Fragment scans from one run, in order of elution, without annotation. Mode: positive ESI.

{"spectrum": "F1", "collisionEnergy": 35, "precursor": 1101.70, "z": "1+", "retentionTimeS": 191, "ms2": [[665.34, 100], [1083.66, 27], [647.36, 26], [1043.54, 13], [485.32, 12], [891.49, 8], [607.33, 7], [486.30, 5], [892.51, 5], [632.28, 5], [339.22, 5]]}

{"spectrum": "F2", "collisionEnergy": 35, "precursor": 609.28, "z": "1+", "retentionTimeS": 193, "ms2": [[448.20, 100], [397.24, 75], [577.27, 19], [436.25, 13], [195.13, 11], [365.18, 11], [368.24, 8], [236.24, 7]]}

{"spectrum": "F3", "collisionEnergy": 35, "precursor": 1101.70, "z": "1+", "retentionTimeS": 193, "ms2": [[665.32, 100], [1083.72, 38], [647.38, 37], [1043.40, 20], [485.27, 13], [486.22, 10], [607.28, 10], [1073.51, 6], [970.65, 6], [891.28, 5], [504.19, 5], [514.30, 5], [892.27, 5], [859.33, 5], [536.22, 4]]}

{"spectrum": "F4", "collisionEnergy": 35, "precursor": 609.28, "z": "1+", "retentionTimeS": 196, "ms2": [[448.20, 100], [397.27, 71], [577.29, 20], [436.23, 12], [365.22, 11], [195.08, 11], [396.56, 11], [368.30, 8], [236.24, 6]]}

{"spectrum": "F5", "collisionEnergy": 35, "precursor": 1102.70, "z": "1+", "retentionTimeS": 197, "ms2": [[666.39, 100], [665.32, 68], [1084.54, 56], [1044.39, 32], [648.47, 24], [486.26, 20], [647.58, 19], [892.54, 17], [339.26, 16], [608.37, 10], [607.38, 8], [514.08, 7], [989.62, 7], [505.43, 6], [891.60, 6], [485.41, 5], [487.25, 5], [633.47, 5], [504.48, 5], [779.49, 4], [874.29, 4]]}

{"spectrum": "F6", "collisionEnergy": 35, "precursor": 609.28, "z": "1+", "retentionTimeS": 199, "ms2": [[448.21, 100], [397.26, 75], [577.27, 18], [195.05, 13], [436.23, 12], [365.18, 12], [368.26, 10], [396.36, 7], [236.15, 5]]}

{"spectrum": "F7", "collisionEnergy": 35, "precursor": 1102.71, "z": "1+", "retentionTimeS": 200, "ms2": [[666.40, 100], [665.41, 78], [1084.65, 48], [1044.51, 36], [647.42, 33], [648.45, 22], [485.29, 19], [486.34, 17], [892.37, 13], [893.29, 11], [339.55, 11], [504.28, 11], [989.36, 9], [607.38, 9], [391.36, 8], [1043.77, 6], [340.28, 6], [608.42, 6], [598.73, 5], [358.36, 5], [457.39, 5], [515.37, 4], [536.51, 4], [373.30, 4], [439.28, 4], [730.45, 4], [537.52, 4], [638.55, 4]]}

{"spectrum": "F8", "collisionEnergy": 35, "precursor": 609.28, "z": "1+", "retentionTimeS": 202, "ms2": [[448.23, 100], [397.17, 81], [577.30, 18], [436.20, 13], [365.19, 13], [195.12, 12], [368.18, 9], [236.19, 7]]}

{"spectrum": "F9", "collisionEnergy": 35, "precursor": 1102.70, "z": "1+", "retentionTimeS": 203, "ms2": [[666.33, 100], [665.32, 71], [1084.62, 43], [1044.52, 30], [647.22, 19], [648.40, 19], [486.21, 17], [485.22, 16], [487.26, 12], [504.30, 11], [607.29, 10], [599.30, 9], [608.24, 9], [746.03, 9], [989.77, 8], [971.46, 8], [357.26, 7], [339.27, 7], [893.47, 6], [620.48, 6], [633.61, 6], [746.68, 5], [392.30, 5], [835.39, 5], [536.42, 5], [514.28, 4], [988.58, 4]]}

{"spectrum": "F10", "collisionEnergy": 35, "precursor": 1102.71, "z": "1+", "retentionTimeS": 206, "ms2": [[666.31, 100], [665.24, 88], [1084.57, 59], [1044.46, 43], [648.43, 20], [486.23, 17], [485.20, 16], [607.23, 15], [647.28, 13], [608.40, 11], [892.50, 9], [971.41, 9], [339.27, 9], [834.19, 8], [893.54, 7], [746.27, 6], [633.36, 5], [712.29, 5], [392.27, 4]]}

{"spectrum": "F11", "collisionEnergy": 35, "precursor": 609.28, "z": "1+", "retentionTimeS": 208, "ms2": [[448.20, 100], [397.26, 72], [577.28, 19], [436.24, 13], [195.13, 12], [365.18, 10], [368.16, 8], [396.42, 7], [236.17, 6]]}

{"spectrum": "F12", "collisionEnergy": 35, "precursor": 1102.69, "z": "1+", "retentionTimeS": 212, "ms2": [[666.27, 100], [665.28, 80], [1044.37, 38], [1084.74, 35], [648.34, 30], [647.52, 19], [486.28, 15], [485.24, 15], [892.34, 14], [893.25, 13], [971.52, 13], [339.19, 12], [391.33, 8], [746.61, 8], [989.54, 6], [504.31, 5], [607.29, 5], [619.94, 5], [599.30, 5], [487.28, 5], [608.19, 4], [1074.57, 4], [505.55, 4]]}

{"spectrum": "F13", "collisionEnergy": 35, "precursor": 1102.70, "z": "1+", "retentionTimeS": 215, "ms2": [[666.33, 100], [665.24, 80], [1084.54, 54], [648.35, 30], [485.34, 23], [1044.37, 18], [486.38, 18], [1074.56, 17], [892.55, 15], [647.29, 11], [633.29, 9], [607.32, 9], [971.54, 8], [608.22, 8], [893.47, 7], [834.47, 6], [712.33, 5], [874.68, 4], [537.24, 4], [536.28, 4], [487.41, 4], [504.26, 4]]}

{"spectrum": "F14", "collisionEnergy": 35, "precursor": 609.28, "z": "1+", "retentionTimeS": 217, "ms2": [[448.24, 100], [397.20, 77], [577.28, 17], [436.26, 13], [195.08, 12], [365.25, 11], [368.18, 9], [236.18, 6]]}

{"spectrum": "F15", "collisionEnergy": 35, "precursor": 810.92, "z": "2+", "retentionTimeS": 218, "ms2": [[736.59, 100], [680.45, 26], [679.82, 26], [666.09, 18], [1164.56, 15], [722.63, 10], [1165.55, 9], [787.86, 9], [737.45, 9], [788.60, 8], [793.15, 7], [1065.47, 7], [1221.58, 6], [1222.58, 5], [1066.55, 4]]}

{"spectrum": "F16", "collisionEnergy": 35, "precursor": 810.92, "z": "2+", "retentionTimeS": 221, "ms2": [[736.59, 100], [679.82, 35], [680.43, 26], [788.08, 20], [1164.53, 17], [666.10, 15], [722.59, 13], [793.18, 9], [1165.55, 9], [737.44, 9], [1221.48, 8], [1065.50, 7], [994.43, 5]]}

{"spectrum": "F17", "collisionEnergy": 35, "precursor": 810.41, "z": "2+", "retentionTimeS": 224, "ms2": [[736.52, 100], [680.01, 57], [1164.54, 19], [722.55, 16], [666.05, 16], [787.84, 12], [1065.47, 9], [788.54, 9], [793.17, 9], [1165.65, 8], [1221.55, 8], [994.45, 6], [727.65, 5]]}

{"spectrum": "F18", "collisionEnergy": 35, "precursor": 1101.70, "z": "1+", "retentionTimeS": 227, "ms2": [[665.30, 100], [1083.66, 26], [647.37, 26], [1043.38, 17], [485.31, 12], [892.46, 12], [607.32, 9], [339.23, 6], [891.48, 6], [486.34, 6], [632.35, 5], [637.51, 4]]}

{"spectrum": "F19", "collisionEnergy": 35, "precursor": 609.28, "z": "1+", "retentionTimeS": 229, "ms2": [[448.21, 100], [397.30, 71], [577.27, 21], [436.18, 14], [195.03, 12], [365.32, 11], [368.19, 11], [236.13, 5]]}

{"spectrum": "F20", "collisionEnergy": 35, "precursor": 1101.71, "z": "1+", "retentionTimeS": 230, "ms2": [[665.34, 100], [1083.52, 31], [647.39, 26], [1043.41, 20], [485.24, 17], [892.35, 11], [607.27, 11], [970.32, 6], [486.26, 6], [339.24, 6], [504.27, 4]]}

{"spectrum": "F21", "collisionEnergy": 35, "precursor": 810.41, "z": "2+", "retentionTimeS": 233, "ms2": [[736.53, 100], [680.01, 56], [1164.53, 20], [788.07, 20], [722.54, 15], [666.00, 14], [793.12, 9], [1221.57, 9], [1065.50, 9], [1165.65, 8], [728.11, 5], [994.49, 5]]}

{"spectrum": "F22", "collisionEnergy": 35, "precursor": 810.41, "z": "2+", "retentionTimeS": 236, "ms2": [[736.36, 100], [679.96, 82], [736.98, 45], [788.04, 32], [1164.47, 28], [665.99, 25], [722.61, 23], [1065.52, 17], [793.18, 16], [1165.54, 15], [1221.49, 12], [727.62, 8], [994.54, 7], [1066.55, 6], [308.21, 5], [671.38, 5], [1222.54, 4]]}

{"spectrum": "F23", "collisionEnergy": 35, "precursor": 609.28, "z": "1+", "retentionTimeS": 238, "ms2": [[448.22, 100], [397.20, 80], [577.29, 21], [195.09, 12], [436.14, 11], [368.29, 11], [365.24, 10], [236.21, 7]]}

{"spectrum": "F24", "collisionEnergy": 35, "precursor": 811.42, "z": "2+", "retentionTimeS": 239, "ms2": [[736.79, 100], [680.45, 52], [737.51, 43], [1165.62, 22], [788.36, 19], [666.19, 13], [722.83, 13], [679.83, 11], [1222.57, 11], [793.57, 10], [1164.52, 10], [1066.47, 7], [1065.49, 5], [789.19, 5], [802.02, 5], [727.80, 5], [723.57, 5], [1166.62, 4], [728.54, 4], [1223.59, 4]]}

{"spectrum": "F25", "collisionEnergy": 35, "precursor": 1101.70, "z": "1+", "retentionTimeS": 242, "ms2": [[665.28, 100], [647.32, 26], [1083.65, 24], [1043.30, 19], [485.27, 17], [607.21, 10], [486.26, 9], [891.48, 7], [339.22, 7], [892.37, 6], [504.34, 5], [514.26, 4]]}

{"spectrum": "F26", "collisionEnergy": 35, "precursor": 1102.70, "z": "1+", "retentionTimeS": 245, "ms2": [[666.32, 100], [665.24, 76], [1084.47, 43], [1044.39, 34], [648.37, 31], [485.21, 22], [647.51, 22], [607.30, 18], [486.24, 17], [608.39, 16], [892.54, 13], [893.55, 9], [971.52, 6], [487.34, 6], [746.40, 5], [633.37, 5], [835.48, 5], [339.09, 4], [357.22, 4], [504.91, 4]]}

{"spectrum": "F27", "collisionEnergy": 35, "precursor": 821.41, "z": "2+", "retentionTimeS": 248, "ms2": [[812.70, 100], [682.52, 63], [668.52, 49], [725.13, 45], [804.68, 43], [739.10, 38], [1169.52, 37], [1133.50, 32], [1227.44, 31], [1226.45, 29], [677.02, 27], [1170.48, 27], [799.16, 26], [813.41, 26], [1246.53, 25], [690.87, 24], [478.35, 22], [733.68, 22], [1134.55, 20], [1247.58, 19], [683.36, 17], [702.19, 17], [800.04, 17], [648.37, 16], [962.44, 15], [804.00, 15], [396.18, 14], [660.41, 13]]}

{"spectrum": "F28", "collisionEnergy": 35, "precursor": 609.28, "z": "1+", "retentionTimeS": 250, "ms2": [[448.22, 100], [397.29, 69], [577.28, 16], [436.16, 13], [195.15, 12], [365.15, 11], [368.16, 9], [236.23, 7], [396.41, 6]]}

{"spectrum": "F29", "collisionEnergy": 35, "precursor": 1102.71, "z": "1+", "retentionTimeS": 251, "ms2": [[666.35, 100], [665.27, 89], [1084.67, 49], [1044.43, 28], [485.30, 23], [648.35, 21], [647.25, 21], [486.28, 19], [989.51, 15], [971.46, 14], [608.36, 13], [487.29, 11], [892.63, 10], [746.21, 9], [893.39, 8], [607.22, 8], [339.24, 7], [874.64, 5], [834.28, 4], [638.50, 4]]}

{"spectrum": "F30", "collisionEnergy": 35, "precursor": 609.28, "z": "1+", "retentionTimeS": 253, "ms2": [[448.19, 100], [397.25, 74], [577.30, 19], [436.15, 13], [195.08, 12], [365.23, 10], [368.26, 9], [236.18, 6], [396.38, 6]]}

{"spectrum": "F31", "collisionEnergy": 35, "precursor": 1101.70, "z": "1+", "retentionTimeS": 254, "ms2": [[665.32, 100], [1083.62, 47], [647.27, 34], [485.34, 18], [1043.37, 16], [607.21, 12], [486.35, 9], [970.51, 7], [892.35, 7], [891.36, 6], [745.19, 5], [988.56, 4], [391.19, 4]]}

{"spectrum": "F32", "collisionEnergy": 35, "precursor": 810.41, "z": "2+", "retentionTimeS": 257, "ms2": [[736.52, 100], [680.02, 58], [1164.55, 21], [788.14, 19], [666.03, 18], [722.59, 17], [1221.56, 9], [1065.45, 8], [1165.66, 7], [793.53, 7], [1222.59, 6], [994.43, 5], [728.10, 5], [792.82, 4]]}

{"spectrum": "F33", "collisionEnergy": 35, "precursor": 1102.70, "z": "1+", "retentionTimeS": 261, "ms2": [[666.29, 100], [665.30, 69], [1084.58, 39], [1044.40, 26], [648.36, 19], [486.43, 18], [647.26, 16], [485.25, 15], [607.32, 11], [1074.68, 11], [608.33, 10], [989.47, 9], [746.11, 8], [971.33, 8], [892.52, 7], [504.24, 6], [357.15, 5], [339.13, 5], [893.45, 4], [874.55, 4], [391.75, 4]]}

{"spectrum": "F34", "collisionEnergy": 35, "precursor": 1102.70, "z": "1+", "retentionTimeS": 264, "ms2": [[666.33, 100], [665.46, 86], [1084.72, 73], [648.38, 59], [1044.24, 43], [647.26, 30], [892.45, 21], [486.31, 19], [485.26, 15], [893.48, 10], [487.47, 9], [1084.03, 9], [971.01, 8], [505.38, 8], [608.29, 8], [1074.64, 8], [391.41, 7], [536.98, 7], [515.44, 6], [358.28, 6], [875.29, 6], [357.27, 6], [834.90, 6], [607.59, 6], [747.36, 5], [340.29, 5], [1075.40, 5], [746.41, 5]]}

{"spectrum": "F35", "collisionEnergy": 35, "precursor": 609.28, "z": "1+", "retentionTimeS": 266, "ms2": [[448.22, 100], [397.19, 71], [577.25, 21], [436.27, 14], [195.16, 11], [365.27, 9], [368.28, 7], [236.23, 6]]}

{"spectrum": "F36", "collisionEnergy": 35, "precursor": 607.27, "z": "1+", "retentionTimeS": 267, "ms2": [[395.18, 100], [363.32, 10], [396.32, 10]]}

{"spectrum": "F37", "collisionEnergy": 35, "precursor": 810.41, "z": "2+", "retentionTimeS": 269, "ms2": [[736.53, 100], [680.00, 57], [1164.50, 19], [788.11, 19], [666.05, 17], [722.56, 17], [1065.46, 9], [1165.51, 9], [793.64, 9], [1221.58, 9], [727.76, 7], [994.42, 5]]}

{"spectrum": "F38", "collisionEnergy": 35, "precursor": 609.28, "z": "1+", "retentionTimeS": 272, "ms2": [[448.22, 100], [397.25, 72], [577.29, 18], [436.18, 13], [195.06, 12], [365.23, 11], [368.21, 7], [396.41, 6], [236.23, 6]]}

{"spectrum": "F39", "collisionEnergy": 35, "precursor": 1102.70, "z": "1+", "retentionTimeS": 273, "ms2": [[666.43, 100], [665.25, 64], [1084.63, 52], [647.38, 25], [1044.50, 23], [648.33, 18], [486.37, 17], [485.54, 14], [893.48, 10], [989.17, 10], [892.37, 9], [632.55, 8], [607.35, 8], [835.35, 6], [608.39, 6], [1074.61, 5], [340.23, 5], [746.29, 5]]}

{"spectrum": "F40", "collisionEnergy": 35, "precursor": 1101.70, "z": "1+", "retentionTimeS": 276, "ms2": [[665.24, 100], [1083.70, 29], [647.33, 23], [1043.39, 18], [485.31, 17], [607.41, 12], [891.43, 6], [892.48, 6], [339.29, 5], [745.30, 5], [486.27, 5], [504.26, 4]]}

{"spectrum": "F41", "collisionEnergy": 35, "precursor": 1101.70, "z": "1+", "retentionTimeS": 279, "ms2": [[665.29, 100], [1083.67, 39], [647.30, 34], [1043.48, 24], [485.47, 17], [607.42, 17], [486.24, 10], [504.37, 9], [891.32, 8], [339.13, 7], [970.40, 7], [892.54, 6], [988.60, 5], [745.34, 4]]}

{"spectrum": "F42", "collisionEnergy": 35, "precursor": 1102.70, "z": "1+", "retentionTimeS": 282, "ms2": [[666.28, 100], [665.30, 89], [1084.68, 33], [648.24, 31], [1044.44, 24], [486.21, 18], [485.35, 17], [647.28, 13], [892.47, 11], [971.44, 8], [608.42, 8], [745.47, 8], [893.36, 8], [487.21, 6], [357.18, 5], [989.18, 5], [536.24, 5], [339.11, 4], [601.29, 4]]}

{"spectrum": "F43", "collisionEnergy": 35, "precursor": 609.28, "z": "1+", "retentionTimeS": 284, "ms2": [[448.23, 100], [397.27, 70], [577.30, 18], [195.07, 12], [436.17, 12], [365.22, 10], [368.25, 9], [396.40, 6], [236.16, 5]]}

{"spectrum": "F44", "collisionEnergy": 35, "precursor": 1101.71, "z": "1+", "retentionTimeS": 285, "ms2": [[665.32, 100], [1083.65, 32], [647.44, 29], [1043.42, 19], [485.37, 16], [607.36, 9], [892.34, 8], [339.19, 8], [970.49, 7], [712.72, 6], [988.45, 6], [891.22, 6], [486.39, 5], [514.35, 4]]}

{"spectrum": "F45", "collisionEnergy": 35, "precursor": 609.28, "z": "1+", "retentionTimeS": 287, "ms2": [[448.23, 100], [397.28, 78], [577.27, 22], [436.24, 13], [365.21, 13], [195.07, 12], [368.24, 9], [236.24, 6], [396.40, 5]]}

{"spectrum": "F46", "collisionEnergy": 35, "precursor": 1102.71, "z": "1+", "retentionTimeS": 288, "ms2": [[666.33, 100], [1084.68, 72], [665.35, 62], [1044.45, 36], [648.50, 22], [485.29, 19], [647.36, 16], [486.32, 14], [607.29, 10], [892.73, 8], [504.25, 8], [971.42, 7], [891.96, 7], [746.26, 5], [893.54, 5], [1016.08, 4], [339.28, 4], [989.51, 4], [608.18, 4]]}

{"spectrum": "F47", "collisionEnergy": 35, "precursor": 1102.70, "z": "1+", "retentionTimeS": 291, "ms2": [[666.32, 100], [665.32, 70], [1084.59, 43], [648.28, 35], [647.33, 30], [1044.40, 27], [486.32, 19], [485.26, 18], [893.47, 15], [608.40, 13], [392.29, 10], [633.35, 10], [1074.39, 10], [971.45, 9], [892.43, 8], [505.29, 7], [504.19, 7], [1043.77, 6], [762.45, 4], [876.57, 4], [1042.97, 4]]}

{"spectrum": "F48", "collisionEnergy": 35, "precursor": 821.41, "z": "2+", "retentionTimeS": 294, "ms2": [[812.72, 100], [682.29, 78], [804.52, 63], [668.51, 57], [1133.57, 41], [1226.48, 40], [1169.48, 39], [803.83, 34], [725.08, 34], [1246.62, 28], [1227.55, 27], [738.80, 27], [739.51, 27], [478.42, 26], [682.99, 25], [677.29, 25], [799.11, 22], [691.09, 21], [1170.61, 19], [648.48, 18], [1134.59, 17], [673.85, 17], [792.25, 17], [962.40, 17], [1247.67, 17], [791.11, 16], [701.93, 15], [730.30, 15]]}

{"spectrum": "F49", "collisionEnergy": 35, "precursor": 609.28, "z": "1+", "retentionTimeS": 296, "ms2": [[448.24, 100], [397.21, 83], [577.28, 19], [436.18, 14], [195.14, 12], [368.21, 10], [365.24, 9], [236.23, 6]]}

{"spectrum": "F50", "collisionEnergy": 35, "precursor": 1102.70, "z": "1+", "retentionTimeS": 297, "ms2": [[666.35, 100], [665.19, 63], [648.33, 52], [1084.58, 48], [1044.36, 26], [647.36, 26], [892.49, 26], [486.32, 22], [989.32, 11], [485.34, 10], [608.37, 9], [893.52, 7], [607.22, 6], [357.22, 6], [779.40, 6], [536.23, 5], [1074.50, 5], [505.28, 5], [487.21, 5], [971.61, 5], [515.47, 5]]}

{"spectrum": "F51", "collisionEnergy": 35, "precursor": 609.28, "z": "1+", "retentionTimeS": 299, "ms2": [[448.22, 100], [397.16, 78], [577.25, 20], [436.15, 13], [195.07, 13], [365.26, 11], [368.26, 9], [236.22, 5]]}

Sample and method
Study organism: Jatropha curcas
Instrument: LTQ-FT (Thermo Fisher Scientific)
This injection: isolate: KDRI2022_MSR1_SSP003; tissue: leaf; organism: Jatropha curcas
Dataset: Jatropha curcas leaf metabolite analysis
Repository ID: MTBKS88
